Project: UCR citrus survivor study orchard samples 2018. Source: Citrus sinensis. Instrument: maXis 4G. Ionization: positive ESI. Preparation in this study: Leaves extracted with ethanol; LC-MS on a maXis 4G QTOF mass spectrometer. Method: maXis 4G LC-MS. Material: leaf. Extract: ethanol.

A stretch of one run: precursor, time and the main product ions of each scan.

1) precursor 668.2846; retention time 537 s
668.2860 (100), 345.2411 (75), 313.1421 (34), 349.1412 (32), 340.0817 (19), 346.2453 (19), 257.0791 (19), 288.0833 (15), 343.2215 (11), 666.2576 (8), 302.1754 (8), 598.2086 (8), 273.0612 (8), 338.1068 (7), 258.0821 (6), 289.0876 (6), 245.0781 (6), 161.1302 (6), 271.1016 (6), 314.1437 (6), 381.2010 (6), 600.2150 (6)

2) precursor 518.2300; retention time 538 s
518.2297 (100), 259.0972 (12), 462.1617 (3), 342.2050 (3), 313.1417 (3), 250.1574 (2), 135.0454 (2), 260.1020 (2), 340.1241 (2), 516.3043 (2), 464.1801 (2), 229.0514 (1), 453.1855 (1), 515.2523 (1), 119.0866 (1), 214.0612 (1), 406.1074 (1), 310.0673 (1), 515.2773 (1), 241.0880 (1), 341.1220 (1), 463.1732 (1)

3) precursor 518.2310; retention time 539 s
518.2319 (100), 259.0977 (36), 313.1419 (15), 342.2084 (12), 340.1201 (9), 515.3065 (8), 205.0486 (7), 257.0815 (6), 161.1365 (6), 235.1324 (5), 195.1064 (5), 357.1280 (5), 462.1592 (5), 314.1444 (5), 250.1593 (4), 499.3482 (4), 107.0831 (3), 516.2390 (3), 251.1607 (3), 185.1230 (3), 109.0667 (3), 260.1027 (3)

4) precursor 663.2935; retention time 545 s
663.2938 (100), 403.1902 (18), 335.1260 (10), 267.0636 (10), 313.2744 (7), 334.1174 (7), 593.2169 (5), 404.1917 (5), 265.0839 (4), 345.2404 (3), 333.2462 (3), 354.1312 (2), 336.1254 (2), 324.1230 (2), 313.1411 (2), 645.2847 (2), 257.0831 (2), 268.0656 (2), 521.1564 (2), 281.0818 (2), 159.1167 (2), 343.2263 (2)

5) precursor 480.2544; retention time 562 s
252.1752 (100), 353.3062 (67), 251.0699 (45), 250.1593 (45), 196.1109 (30), 424.1877 (29), 480.2495 (29), 425.1911 (18), 229.0866 (16), 354.3137 (16), 181.0875 (15), 259.0964 (12), 253.1800 (11), 478.2395 (11), 477.3267 (10), 95.0849 (9), 318.2228 (9), 183.0424 (9), 184.1103 (9), 180.0815 (9), 251.1637 (8), 265.0805 (8)

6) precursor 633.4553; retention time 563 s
633.4571 (100), 403.1884 (58), 404.1902 (14), 313.1447 (10), 334.1148 (10), 335.1252 (9), 402.2696 (8), 121.0285 (6), 324.1249 (5), 403.2763 (4), 631.3158 (3), 259.0886 (3), 266.1524 (3), 159.1173 (3), 229.0836 (2), 243.1034 (2), 569.2070 (2), 214.1206 (2), 405.2002 (2), 630.4227 (2), 251.0704 (2), 630.3679 (2)

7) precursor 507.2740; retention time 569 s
313.1442 (100), 314.1470 (23), 257.0793 (18), 271.0941 (10), 215.0358 (5), 281.0818 (5), 229.0854 (4), 259.0959 (4), 215.0719 (3), 315.1506 (3), 245.0811 (3), 217.0491 (3), 229.0508 (3), 203.0336 (3), 243.1046 (2), 258.0853 (2), 507.2805 (2)

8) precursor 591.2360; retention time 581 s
591.2359 (100), 349.1433 (64), 589.2687 (23), 203.0697 (22), 350.1456 (20), 381.2057 (18), 245.0812 (16), 265.0809 (16), 396.2563 (12), 266.0860 (10), 267.0604 (9), 119.0862 (9), 161.1335 (8), 589.3950 (7), 397.2499 (7), 196.1118 (7), 166.0471 (7), 353.2123 (7), 259.0892 (6), 134.0586 (6), 248.1409 (6), 252.1816 (6)

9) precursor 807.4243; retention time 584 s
427.2257 (100), 403.1894 (53), 428.2290 (26), 404.1943 (14), 405.2429 (9), 255.1020 (6), 429.2329 (4), 189.0545 (4), 405.1980 (3), 406.2487 (2)

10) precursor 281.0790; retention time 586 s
281.0804 (100), 258.0857 (12), 196.8701 (12), 236.0949 (10), 266.1357 (9), 111.1170 (9), 125.0946 (9), 185.0529 (9), 234.9945 (9), 95.0926 (9), 182.9708 (9), 211.0760 (8), 221.2146 (8), 126.9710 (7), 230.0583 (7), 264.2699 (7), 211.0380 (7), 98.9621 (7), 186.0988 (7), 163.0785 (6), 232.0686 (6), 265.2535 (6)

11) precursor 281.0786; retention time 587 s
281.0760 (100), 159.0404 (14), 194.1002 (12), 246.0434 (12), 185.1037 (12), 213.0731 (11), 148.1131 (11), 226.9640 (10), 255.0634 (10), 189.0643 (10), 97.0644 (10), 111.1222 (10), 123.1119 (10), 154.9398 (10), 247.2447 (10), 252.0569 (10), 121.0618 (9), 150.1326 (9), 257.0696 (9), 279.1625 (9), 149.1332 (9), 235.1729 (9)

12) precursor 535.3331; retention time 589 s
252.1759 (100), 253.1788 (20), 196.1125 (17), 250.1605 (9), 181.0889 (7), 197.1167 (3), 535.3309 (3), 182.0959 (3), 168.0808 (3), 184.1127 (3), 447.2847 (2)

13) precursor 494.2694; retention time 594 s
252.1751 (100), 196.1126 (21), 253.1788 (21), 181.0888 (12), 259.0946 (10), 184.1113 (5), 313.1474 (5), 197.1163 (4), 182.0926 (4), 168.0816 (3), 250.1601 (3), 254.1826 (2), 494.2698 (2), 183.1051 (2)

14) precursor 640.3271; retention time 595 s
396.2542 (100), 203.0706 (63), 166.0500 (63), 640.3257 (47), 121.0287 (40), 397.2570 (32), 637.3062 (15), 581.2433 (14), 175.0390 (13), 150.0561 (11), 328.1911 (10), 638.3130 (10), 187.0396 (9), 204.0736 (9), 167.0529 (7), 337.0204 (7), 313.1444 (7), 163.1487 (6), 234.1111 (6), 393.0878 (5), 245.0792 (5), 398.2607 (5)

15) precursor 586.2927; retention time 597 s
586.2935 (100), 466.3324 (22), 327.1587 (13), 334.1188 (9), 335.1235 (8), 328.1616 (4), 336.1274 (3), 176.0702 (3), 259.0977 (3), 467.3369 (3), 260.1012 (2), 271.0989 (2), 583.2740 (2), 258.1127 (2), 319.0942 (2), 246.1133 (2), 476.2214 (2), 403.1911 (2), 313.1482 (2), 583.4241 (2), 464.3176 (2), 381.2081 (2)

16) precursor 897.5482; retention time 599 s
403.2824 (100), 517.2564 (56), 404.2861 (22), 518.2598 (18), 519.2612 (3), 405.2877 (3), 514.2353 (3), 415.1883 (2), 403.1897 (2)

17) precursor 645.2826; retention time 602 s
645.2841 (100), 265.0843 (54), 338.1006 (19), 577.2228 (17), 310.1097 (16), 403.2834 (14), 266.0866 (12), 335.1227 (11), 334.1221 (10), 576.2133 (8), 340.1165 (8), 366.1092 (6), 559.2114 (6), 291.0653 (6), 533.1564 (6), 608.2028 (5), 578.2259 (4), 339.1089 (4), 521.1579 (4), 81.0673 (3), 643.3419 (3), 642.3033 (3)

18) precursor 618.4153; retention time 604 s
266.1553 (100), 196.1130 (51), 181.0887 (34), 248.1426 (24), 168.0817 (23), 236.1456 (21), 267.1600 (19), 313.1438 (16), 180.0809 (16), 375.2485 (16), 354.1339 (15), 238.1591 (15), 197.1165 (12), 226.1242 (11), 184.1100 (11), 227.0335 (9), 183.1050 (9), 169.0878 (9), 618.4096 (8), 218.0975 (8), 326.1407 (7), 195.1034 (7)

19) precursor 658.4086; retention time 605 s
658.4084 (100), 306.1467 (40), 375.2526 (34), 181.0890 (27), 196.1119 (25), 214.1234 (17), 419.2212 (16), 403.2819 (14), 266.1541 (13), 302.1760 (10), 284.1653 (8), 180.0799 (7), 307.1507 (7), 376.2543 (7), 403.1875 (7), 656.3864 (6), 351.1571 (5), 224.1044 (4), 184.1125 (4), 197.1138 (4), 182.0935 (3), 238.1614 (3)

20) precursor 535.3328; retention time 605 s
252.1746 (100), 253.1782 (29), 535.3362 (23), 313.1447 (20), 281.0774 (20), 533.3256 (20), 196.1117 (18), 181.0876 (17), 250.1588 (13), 355.0741 (7), 235.1353 (7), 282.1490 (7), 314.1495 (6), 447.2788 (6), 220.1143 (6), 257.0829 (5), 350.2108 (5), 515.3053 (5), 264.1359 (5), 266.1544 (5), 237.1511 (5), 168.0823 (5)

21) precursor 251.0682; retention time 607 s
181.0890 (100), 196.1114 (93), 251.0693 (91), 195.0639 (61), 235.1393 (55), 234.1322 (55), 196.0710 (53), 220.1105 (47), 182.0897 (36), 168.0777 (35), 236.1375 (27), 180.0756 (26), 183.1041 (23), 213.0469 (22), 105.0313 (21), 151.0842 (21), 146.1758 (21), 190.1628 (21), 184.1084 (19), 214.1298 (18), 121.8597 (17), 221.1140 (16)

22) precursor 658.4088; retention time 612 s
658.4083 (100), 306.1455 (28), 375.2523 (28), 196.1133 (16), 181.0890 (11), 307.1513 (10), 376.2536 (10), 302.1739 (9), 214.1236 (8), 403.1877 (8), 427.2263 (8), 251.0695 (5), 284.1662 (5), 266.1530 (5), 259.1007 (4), 224.1044 (4), 197.1145 (4), 335.1288 (4), 655.3151 (4), 331.2623 (3), 252.1732 (3), 267.0590 (3)

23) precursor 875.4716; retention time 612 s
403.1903 (100), 449.2314 (58), 450.2318 (30), 417.2024 (18), 404.1940 (14), 245.0831 (11), 243.1000 (10), 494.2373 (10), 184.0742 (9), 313.1439 (9), 872.4852 (8), 873.4460 (7), 119.0844 (7), 252.1393 (7), 196.1084 (7), 260.0992 (7), 250.1604 (6), 873.5227 (6), 257.0798 (6), 325.1253 (6), 290.1277 (6), 873.4806 (6)

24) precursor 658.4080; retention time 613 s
658.4085 (100), 403.1911 (21), 306.1451 (18), 375.2461 (17), 302.1737 (12), 500.1654 (10), 214.1232 (9), 196.1106 (9), 259.0967 (8), 464.3264 (8), 307.1451 (8), 252.1762 (7), 215.1282 (7), 655.2991 (7), 655.3491 (7), 335.1220 (6), 349.1449 (6), 396.2517 (6), 184.1172 (6), 181.0864 (6), 427.2274 (6), 284.1682 (5)

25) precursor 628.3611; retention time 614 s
506.3239 (100), 507.3281 (37), 434.3023 (30), 628.3580 (30), 172.0759 (12), 435.3027 (8), 161.1327 (5), 488.3139 (4), 625.3273 (3), 508.3272 (3), 347.1850 (3), 318.2196 (3), 625.3706 (3), 625.4620 (3), 150.0952 (3), 229.0852 (2), 190.0604 (2), 489.3184 (2), 313.1424 (2), 247.0995 (2), 245.0806 (2), 257.0850 (2)

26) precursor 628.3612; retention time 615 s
506.3252 (100), 507.3302 (39), 628.3610 (36), 434.3017 (19), 435.2995 (14), 258.0857 (11), 255.1012 (8), 172.0714 (7), 501.1873 (7), 528.3453 (7), 625.2906 (7), 381.3032 (6), 381.2087 (6), 259.0961 (6), 313.1433 (5), 508.3228 (5), 253.0830 (5), 500.1772 (5), 189.0506 (5), 318.0707 (5), 196.1100 (5), 488.3284 (5)

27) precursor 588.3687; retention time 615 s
466.3322 (100), 467.3367 (32), 176.0706 (20), 381.2060 (20), 327.1590 (16), 251.0709 (16), 158.0597 (11), 258.1151 (10), 269.0771 (9), 585.3116 (8), 246.1145 (8), 382.2066 (8), 121.0658 (7), 359.2621 (7), 369.1320 (7), 229.0870 (7), 259.0966 (6), 271.0971 (6), 394.2371 (5), 252.0726 (5), 325.1404 (5), 232.0969 (5)

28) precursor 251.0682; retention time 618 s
234.1272 (100), 251.0691 (88), 195.0667 (42), 206.0975 (37), 208.1114 (34), 220.1110 (30), 235.1350 (30), 193.0067 (29), 194.0942 (27), 152.0826 (24), 96.9800 (17), 204.1850 (17), 153.0494 (17), 155.9764 (15), 95.0879 (14), 202.9921 (14), 226.1510 (14), 113.0594 (13), 113.9659 (13), 175.0574 (13), 193.1200 (13), 131.9762 (12)

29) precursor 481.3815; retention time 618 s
481.3815 (100), 251.0678 (36), 479.3503 (11), 269.0795 (8), 252.0726 (4), 261.1854 (2), 478.3409 (2), 377.2072 (2), 252.1747 (2), 479.2600 (1), 256.1829 (1), 136.0876 (1), 253.0726 (1), 467.3766 (1), 281.0810 (1), 310.1040 (1), 166.0018 (1), 283.1338 (1), 362.1505 (1), 177.0424 (1), 227.1268 (1), 266.1334 (1)

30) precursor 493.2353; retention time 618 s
493.2353 (100), 243.1027 (21), 335.1238 (18), 250.1602 (15), 244.1025 (14), 252.1778 (12), 265.0882 (9), 267.1043 (9), 189.0573 (8), 491.2968 (6), 220.1089 (6), 196.1111 (5), 264.1735 (5), 259.0911 (5), 329.6840 (5), 490.3148 (5), 98.9812 (4), 221.1008 (4), 386.3373 (4), 212.0863 (4), 435.0730 (4), 342.3036 (4)

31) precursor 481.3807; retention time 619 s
481.3815 (100), 251.0686 (19), 479.3481 (7), 269.0838 (4), 252.0727 (2), 478.3375 (1), 183.0396 (1), 243.1029 (1), 322.6867 (1), 425.3470 (1), 270.0868 (1), 181.0864 (1), 261.1839 (1), 121.0983 (1), 467.3532 (1), 457.1292 (1), 479.3012 (1), 215.1450 (1), 353.3031 (1), 229.0907 (1), 473.2510 (1), 95.0850 (1)

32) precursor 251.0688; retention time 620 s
251.0697 (100), 235.1359 (54), 220.1126 (33), 234.1281 (31), 181.0853 (21), 195.0674 (20), 182.0985 (16), 196.1106 (15), 219.1039 (14), 195.1035 (13), 177.0539 (11), 215.0771 (10), 148.9748 (10), 203.1414 (10), 226.0785 (10), 125.0161 (9), 204.0805 (9), 221.1214 (9), 248.1407 (9), 153.0969 (8), 208.1122 (8), 219.0494 (8)

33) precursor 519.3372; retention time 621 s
252.1745 (100), 196.1113 (22), 253.1794 (22), 259.0958 (17), 181.0886 (10), 517.3195 (7), 168.0823 (5), 265.0869 (5), 519.3395 (4), 180.0803 (4), 250.1575 (3), 241.0877 (3), 182.0956 (3), 184.1136 (3), 254.1861 (3), 237.1509 (2), 169.0877 (2), 183.1025 (2)

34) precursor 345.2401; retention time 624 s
125.0562 (100), 243.1716 (91), 81.0304 (57), 227.0758 (33), 244.1458 (30), 244.1701 (28), 203.1728 (27), 245.0796 (22), 107.0842 (22), 163.1531 (21), 143.0577 (20), 315.1561 (19), 167.0718 (18), 152.0619 (17), 225.0829 (17), 105.0643 (17), 176.0676 (17), 261.1856 (17), 197.0433 (16), 204.1844 (16), 207.1439 (16), 322.0149 (16)

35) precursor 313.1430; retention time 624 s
313.1469 (100), 257.0831 (38), 243.0639 (18), 311.1477 (17), 271.0956 (14), 203.0335 (12), 258.0834 (11), 216.0376 (11), 245.0816 (10), 185.0617 (10), 181.0824 (9), 187.0349 (9), 304.0341 (9), 311.1131 (9), 139.9901 (7), 213.0547 (7), 145.1074 (6), 200.0487 (6), 170.0784 (6), 250.1523 (6), 226.9555 (6), 241.0466 (6)

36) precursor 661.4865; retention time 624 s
661.4853 (100), 259.0970 (29), 405.2415 (22), 381.2090 (19), 313.1437 (9), 658.4133 (8), 406.2463 (7), 257.0804 (6), 243.1021 (6), 659.4439 (4), 403.1961 (4), 659.4194 (4), 252.1732 (4), 260.1012 (4), 339.1553 (4), 659.3712 (3), 121.0293 (3), 196.1136 (3), 382.2112 (3), 203.0716 (3), 647.3526 (3), 181.0881 (3)

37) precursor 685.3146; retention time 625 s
403.1898 (100), 281.0821 (80), 427.2308 (42), 299.0871 (27), 682.3027 (24), 445.2400 (19), 233.0931 (17), 263.1662 (16), 404.1931 (16), 683.3193 (16), 683.5253 (16), 306.1478 (15), 682.3565 (14), 155.0880 (14), 285.0999 (14), 309.1726 (14), 334.1160 (13), 198.1242 (13), 382.2001 (13), 427.2835 (13), 317.2070 (13), 372.2266 (13)

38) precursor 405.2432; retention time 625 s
405.2429 (100), 243.1019 (18), 403.1912 (5), 335.1267 (5), 227.0708 (4), 211.0759 (3), 244.1072 (3), 228.0760 (2), 334.1199 (2), 197.0599 (2), 203.0700 (1), 373.2085 (1), 189.0548 (1), 403.2896 (1), 241.0795 (1), 185.0579 (1), 245.0774 (1), 183.0788 (1), 161.1332 (1), 281.1188 (1), 175.0366 (1), 225.0908 (1)

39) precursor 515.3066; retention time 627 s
250.1590 (100), 259.0952 (36), 251.1620 (25), 236.1426 (21), 235.1353 (19), 266.1569 (17), 234.1279 (15), 220.1106 (14), 252.1752 (9), 513.2672 (8), 268.1676 (7), 513.3399 (7), 260.1000 (6), 206.0949 (5), 208.1130 (5), 432.2141 (5), 471.2541 (4), 513.5130 (4), 205.0893 (4), 196.1114 (4), 448.2427 (3), 238.1588 (3)

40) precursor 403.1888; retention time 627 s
335.1263 (100), 403.1837 (74), 243.1021 (42), 334.1178 (33), 336.1281 (18), 321.1458 (13), 254.0767 (12), 401.2919 (11), 222.0113 (11), 373.0913 (10), 121.1033 (10), 295.1193 (10), 184.0898 (9), 198.0704 (9), 212.0954 (9), 107.0839 (8), 229.1993 (8), 303.1547 (8), 202.0767 (8), 211.0775 (8), 301.1004 (8), 217.1636 (8)

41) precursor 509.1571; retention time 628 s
281.0806 (100), 251.0687 (60), 299.0878 (27), 282.0839 (15), 269.0738 (13), 257.0807 (6), 507.2000 (5), 229.0884 (5), 507.1589 (5), 172.0780 (5), 270.0809 (4), 507.3823 (4), 252.0745 (4), 506.2955 (3), 476.1541 (3), 243.0972 (3), 283.0874 (3), 258.0832 (3), 311.2487 (3), 255.1013 (3), 352.9776 (3), 423.3476 (3)

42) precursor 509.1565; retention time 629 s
281.0783 (100), 251.0683 (35), 201.0914 (18), 299.0905 (16), 467.3806 (13), 252.0703 (13), 282.0831 (12), 495.3087 (10), 205.1943 (8), 181.0867 (7), 177.1200 (7), 243.0646 (7), 265.0799 (6), 507.1774 (6), 238.1629 (6), 123.1151 (6), 506.3355 (6), 207.0938 (6), 305.2191 (6), 168.0733 (6), 489.3555 (6), 264.1135 (5)

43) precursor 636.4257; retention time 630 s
196.1127 (100), 181.0875 (41), 266.1533 (30), 634.3317 (30), 198.1258 (22), 197.1151 (18), 121.0286 (17), 286.1816 (14), 284.1638 (14), 252.1759 (11), 381.2033 (10), 633.4780 (10), 634.4939 (10), 257.0808 (9), 267.1616 (9), 180.0812 (9), 182.0922 (9), 250.1618 (9), 313.1434 (6), 565.1725 (6), 203.0727 (6), 618.4140 (6)

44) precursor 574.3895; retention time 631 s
396.2539 (100), 166.0495 (61), 397.2575 (33), 345.2393 (32), 121.0290 (25), 349.1432 (25), 574.3906 (24), 243.1735 (16), 150.0549 (13), 572.3777 (9), 556.3739 (8), 161.1336 (8), 328.1916 (8), 350.1492 (8), 163.1473 (7), 125.0554 (7), 119.0872 (6), 121.1001 (6), 81.0319 (5), 162.1388 (5), 346.2441 (5), 167.0521 (4)

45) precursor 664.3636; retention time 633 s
313.1443 (100), 405.2973 (68), 381.2025 (48), 314.1453 (32), 257.0782 (29), 245.0809 (28), 403.1911 (18), 664.3618 (15), 406.2993 (14), 229.0511 (11), 196.1107 (11), 404.1921 (10), 266.1526 (10), 335.1210 (9), 181.0883 (9), 646.3488 (9), 311.1304 (8), 647.3577 (8), 271.0926 (8), 259.0987 (8), 283.1011 (8), 661.4458 (8)

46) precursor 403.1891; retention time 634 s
403.1923 (100), 335.1215 (77), 334.1196 (35), 243.1010 (19), 401.2664 (15), 375.1462 (13), 255.0918 (12), 185.0624 (11), 360.2420 (11), 241.1998 (11), 401.2119 (11), 346.2378 (11), 183.0321 (11), 368.9901 (11), 351.2914 (10), 337.9937 (10), 373.1029 (10), 245.0763 (10), 401.1786 (9), 229.0158 (9), 345.2186 (9), 317.0435 (9)

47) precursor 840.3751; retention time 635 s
822.3640 (100), 754.3001 (91), 840.3734 (78), 823.3761 (74), 755.2999 (49), 585.4232 (33), 403.1890 (27), 233.0811 (25), 579.3191 (22), 250.1608 (21), 313.1476 (21), 255.0634 (21), 836.4815 (19), 235.1492 (16), 194.1110 (16), 252.1817 (16), 365.6820 (16), 756.3160 (16), 236.1394 (15), 738.2631 (15), 430.1593 (15), 670.2334 (15)

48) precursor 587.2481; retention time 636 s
587.2502 (100), 115.0753 (36), 121.0291 (31), 235.0982 (28), 327.1620 (24), 233.0788 (23), 310.1077 (11), 338.1044 (11), 585.3228 (10), 271.0974 (9), 585.4101 (8), 234.1274 (7), 236.0977 (7), 381.1997 (7), 345.2370 (6), 285.1214 (5), 268.0546 (5), 239.0672 (5), 135.1184 (5), 585.2784 (5), 281.0813 (5), 584.4238 (4)

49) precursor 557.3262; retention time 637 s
381.2068 (100), 382.2131 (18), 557.3256 (18), 250.1599 (12), 353.2139 (9), 325.1440 (8), 339.1578 (8), 327.1536 (6), 313.1463 (5), 555.2914 (5), 283.0991 (4), 220.1129 (4), 271.0938 (3), 383.2140 (3), 333.2697 (3), 308.1277 (3), 328.1623 (3), 489.2946 (3), 281.0728 (3), 554.2940 (3), 269.0801 (3), 259.0916 (3)

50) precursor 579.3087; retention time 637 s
579.3076 (100), 403.1896 (79), 349.1407 (44), 576.3429 (42), 404.1949 (23), 121.0291 (19), 327.1646 (16), 350.1449 (15), 577.3354 (14), 245.0786 (12), 273.0545 (10), 383.3631 (9), 467.7785 (9), 123.0440 (9), 215.1301 (9), 272.0952 (8), 577.4409 (8), 474.2653 (8), 229.0881 (7), 289.0579 (7), 556.2548 (7), 189.0600 (7)

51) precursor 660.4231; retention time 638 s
405.2973 (100), 660.4227 (55), 306.1452 (27), 500.1695 (23), 406.3023 (22), 181.0877 (14), 196.1107 (14), 377.2707 (14), 399.2429 (10), 280.1328 (7), 403.1894 (7), 398.2416 (6), 432.1001 (6), 250.1541 (5), 228.1370 (5), 224.1075 (5), 501.1613 (4), 121.0275 (4), 266.1618 (4), 180.0789 (4), 281.0834 (4), 307.1518 (4)

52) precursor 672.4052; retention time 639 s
430.3100 (100), 431.3126 (45), 672.3989 (23), 346.2180 (17), 428.2988 (12), 313.1437 (12), 297.1142 (9), 159.1178 (9), 198.1320 (7), 374.2435 (7), 119.0843 (6), 347.2249 (6), 311.1288 (6), 298.1191 (5), 429.2940 (5), 412.3016 (5), 161.1350 (5), 241.0892 (4), 312.1351 (4), 432.3150 (4), 252.1776 (4), 184.1177 (3)

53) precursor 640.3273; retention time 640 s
396.2546 (100), 166.0500 (86), 640.3275 (69), 203.0706 (45), 397.2568 (25), 150.0525 (11), 328.1965 (10), 196.1116 (9), 121.0267 (8), 252.1769 (8), 161.1346 (6), 163.1493 (6), 167.0526 (6), 175.0399 (6), 234.1122 (5), 181.0883 (5), 204.0723 (4), 197.1141 (4), 266.1550 (4), 313.1414 (4), 187.0403 (4), 259.0970 (4)

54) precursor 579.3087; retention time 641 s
579.3090 (100), 265.0836 (19), 349.1448 (5), 266.0847 (4), 337.2120 (2), 203.0706 (2), 301.1018 (1), 350.1436 (1), 147.0445 (1), 577.4262 (1), 403.1773 (1), 353.3069 (1), 351.1455 (1), 187.0379 (1), 203.0314 (1), 121.0270 (1), 175.0364 (1), 577.5242 (1), 271.0207 (1), 419.2677 (1), 300.1725 (1), 109.1049 (1)

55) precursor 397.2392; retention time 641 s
397.2417 (100), 166.0522 (48), 150.0529 (18), 361.1706 (13), 163.0694 (12), 202.9644 (11), 296.3059 (11), 250.1623 (10), 157.0231 (10), 294.1731 (10), 337.1826 (10), 196.1261 (10), 201.0941 (9), 201.1666 (9), 274.9903 (9), 360.0890 (9), 81.0689 (8), 159.1286 (8), 253.0962 (8), 163.1570 (8), 311.0645 (8), 111.0448 (8)

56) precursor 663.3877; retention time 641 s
405.2981 (100), 406.3019 (30), 313.1442 (20), 660.4348 (12), 181.0906 (8), 403.1889 (6), 306.1479 (6), 407.3034 (4), 404.1876 (4), 345.2340 (4), 661.4669 (4), 245.0828 (4), 297.1068 (4), 168.0801 (4), 257.0768 (4), 281.0787 (4), 663.3910 (3), 180.0775 (3), 167.0720 (3), 405.3576 (3), 201.0555 (3), 271.0974 (3)

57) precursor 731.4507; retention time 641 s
405.2990 (100), 406.3025 (39), 349.1411 (31), 350.1444 (11), 259.0989 (10), 252.1785 (9), 313.1503 (8), 292.0948 (8), 335.1223 (8), 353.2968 (7), 161.1336 (6), 407.3112 (6), 475.3345 (5), 728.4901 (5), 729.4844 (5), 345.2238 (5), 728.4396 (5), 220.1121 (5), 534.4884 (4), 347.2504 (4), 603.5012 (4), 672.4597 (4)

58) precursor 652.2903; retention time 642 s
652.2966 (100), 272.0924 (48), 327.1603 (45), 649.4924 (32), 650.4772 (27), 338.1427 (20), 231.0633 (19), 650.2321 (15), 229.0902 (15), 250.1580 (14), 650.2673 (13), 302.1750 (13), 381.2109 (12), 169.1240 (11), 313.1486 (11), 257.0772 (11), 239.0681 (11), 265.0908 (11), 649.2785 (10), 350.2678 (10), 403.1267 (10), 325.1293 (10)

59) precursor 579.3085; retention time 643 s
579.3088 (100), 265.0840 (11), 349.1431 (3), 266.0871 (2), 337.2118 (1), 350.1399 (1), 354.1317 (1)

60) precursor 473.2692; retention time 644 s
313.1454 (100), 473.2671 (48), 314.1477 (27), 259.0962 (26), 417.2061 (25), 229.0862 (14), 271.0948 (14), 257.0783 (12), 203.0364 (12), 471.2493 (11), 260.1025 (7), 418.2102 (7), 272.0992 (6), 245.0834 (5), 245.1174 (5), 258.0812 (5), 315.1503 (5), 215.0316 (4), 258.1064 (4), 201.0613 (4), 215.0712 (4), 121.1012 (4)
